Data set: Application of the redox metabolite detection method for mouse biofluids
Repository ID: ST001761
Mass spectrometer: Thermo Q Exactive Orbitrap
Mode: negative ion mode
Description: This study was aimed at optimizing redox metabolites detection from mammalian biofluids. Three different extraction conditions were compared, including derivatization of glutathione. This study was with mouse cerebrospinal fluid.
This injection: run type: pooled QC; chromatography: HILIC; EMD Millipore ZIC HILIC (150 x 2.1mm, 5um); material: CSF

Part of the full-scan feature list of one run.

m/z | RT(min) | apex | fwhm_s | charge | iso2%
293.049 | 8.09 | 8.0e5 | 13 | 1 | -
147.030 | 8.10 | 4.3e5 | 15 | - | -
281.051 | 8.10 | 3.1e5 | 12 | 1 | -
145.014 | 8.12 | 6.1e6 | 20 | 1 | 1
394.966 | 8.15 | 5.0e6 | 3 | 1 | 8
257.982 | 8.15 | 5.4e5 | 3 | 1 | 14
306.985 | 8.15 | 3.6e5 | 5 | 1 | 8
115.076 | 8.22 | 4.0e5 | 14 | - | -
394.966 | 8.27 | 2.3e6 | 3 | - | -
129.019 | 8.30 | 6.4e5 | 14 | - | -
94.981 | 8.35 | 2.9e6 | 9 | - | -
394.966 | 8.37 | 1.5e7 | 3 | 1 | 8
257.982 | 8.37 | 2.5e6 | 3 | 1 | 13
306.986 | 8.37 | 1.2e6 | 3 | - | -
426.938 | 8.37 | 3.5e5 | 3 | - | -
416.947 | 8.37 | 3.3e5 | 2 | - | -
279.053 | 8.37 | 3.1e5 | 3 | - | -
394.966 | 8.42 | 1.5e7 | 3 | 1 | 8
257.982 | 8.42 | 2.6e6 | 3 | 1 | 13
306.986 | 8.42 | 1.3e6 | 3 | 1 | 7
153.997 | 8.42 | 1.2e6 | 9 | - | -
91.022 | 8.42 | 1.1e6 | 11 | - | -
426.938 | 8.42 | 3.3e5 | 3 | - | -
169.992 | 8.42 | 2.8e5 | 9 | - | -
174.041 | 8.45 | 8.1e5 | 24 | 1 | -
91.022 | 8.57 | 1.1e6 | 11 | - | -
143.108 | 8.57 | 7.3e5 | 12 | - | -
115.076 | 8.62 | 4.1e5 | 27 | - | -
129.019 | 8.65 | 8.5e5 | 21 | - | -
89.024 | 8.65 | 5.4e5 | 17 | - | -
439.149 | 8.67 | 3.1e5 | 12 | 1 | -
165.041 | 8.70 | 1.5e6 | 17 | 1 | -
394.965 | 8.72 | 8.0e5 | 3 | 1 | 8
147.030 | 8.72 | 6.5e5 | 27 | - | -
115.004 | 8.75 | 3.4e5 | 6 | - | -
89.024 | 8.77 | 6.2e5 | 42 | 1 | -
143.108 | 8.82 | 7.8e5 | 8 | - | -
87.009 | 8.82 | 5.3e5 | 15 | - | -
394.965 | 8.87 | 1.1e6 | 3 | 1 | 8
129.019 | 8.90 | 1.3e6 | 9 | 1 | -
367.052 | 8.95 | 9.8e5 | 34 | 1 | 4
71.014 | 8.95 | 3.5e5 | 7 | - | -
87.009 | 8.97 | 1.9e6 | 9 | - | -
372.032 | 8.97 | 5.7e5 | 28 | - | -
394.965 | 8.97 | 5.3e5 | 4 | 1 | -
116.007 | 8.97 | 4.5e5 | 9 | - | -
375.037 | 8.99 | 3.8e5 | 13 | 1 | -
175.012 | 9.00 | 5.0e5 | 12 | - | -
175.017 | 9.02 | 2.9e6 | 10 | - | -
175.010 | 9.02 | 4.8e5 | 12 | - | -
111.009 | 9.02 | 4.6e5 | 53 | - | -
93.035 | 9.02 | 2.8e5 | 286 | - | -
115.004 | 9.05 | 1.8e7 | 18 | 1 | -
359.043 | 9.05 | 9.0e6 | 19 | 1 | 3
373.039 | 9.05 | 4.3e6 | 25 | 1 | -
174.017 | 9.05 | 3.9e6 | 24 | - | -
358.047 | 9.05 | 2.0e6 | 21 | - | -
113.024 | 9.05 | 1.2e6 | 18 | - | -
71.014 | 9.05 | 5.9e5 | 6 | - | -
85.030 | 9.05 | 4.5e5 | 21 | - | -
76.970 | 9.05 | 3.0e5 | 72 | - | -
389.014 | 9.05 | 2.9e5 | 12 | 1 | -
571.054 | 9.07 | 5.8e5 | 28 | - | -
565.037 | 9.07 | 3.4e5 | 21 | - | -
175.025 | 9.07 | 5.1e8 | 18 | 1 | 1
351.057 | 9.07 | 8.1e6 | 18 | 1 | 4
87.009 | 9.07 | 2.7e6 | 6 | - | -
394.965 | 9.09 | 4.4e5 | 3 | 1 | 16
197.007 | 9.10 | 5.4e5 | 28 | - | -
121.030 | 9.10 | 4.7e5 | 222 | - | -
362.037 | 9.12 | 7.2e5 | 19 | 1 | 1
71.014 | 9.12 | 5.9e5 | 7 | - | -
101.024 | 9.12 | 4.3e5 | 43 | - | -
253.002 | 9.12 | 4.0e5 | 18 | 1 | -
175.033 | 9.15 | 3.2e6 | 13 | - | -
186.004 | 9.15 | 2.6e6 | 18 | 1 | -
175.035 | 9.15 | 9.2e5 | 18 | - | -
394.965 | 9.15 | 9.0e5 | 3 | - | -
127.004 | 9.15 | 8.2e5 | 18 | - | -
114.020 | 9.15 | 6.3e5 | 19 | - | -
175.042 | 9.17 | 4.3e5 | 7 | - | -
124.007 | 9.17 | 3.0e5 | 15 | - | -
91.022 | 9.20 | 1.3e6 | 45 | - | -
175.088 | 9.20 | 3.2e5 | 9 | - | -
145.062 | 9.25 | 2.2e6 | 15 | - | -
394.965 | 9.27 | 5.1e6 | 2 | 1 | 7
143.108 | 9.27 | 8.5e5 | 30 | - | -
306.985 | 9.27 | 3.8e5 | 2 | - | -
257.981 | 9.27 | 3.4e5 | 2 | - | -
110.025 | 9.35 | 3.0e5 | 75 | - | -
94.981 | 9.37 | 3.0e6 | 72 | - | -
394.965 | 9.40 | 1.7e6 | 3 | 1 | 8
129.019 | 9.40 | 6.9e5 | 12 | - | -
115.076 | 9.50 | 4.6e5 | 51 | - | -
89.024 | 9.50 | 4.4e5 | 9 | - | -
394.966 | 9.52 | 1.9e6 | 3 | 1 | 8
91.022 | 9.55 | 1.1e6 | 5 | - | -
394.965 | 9.60 | 2.0e6 | 2 | 1 | 9
89.024 | 9.60 | 3.8e5 | 9 | - | -
394.965 | 9.70 | 5.8e6 | 3 | 1 | 9
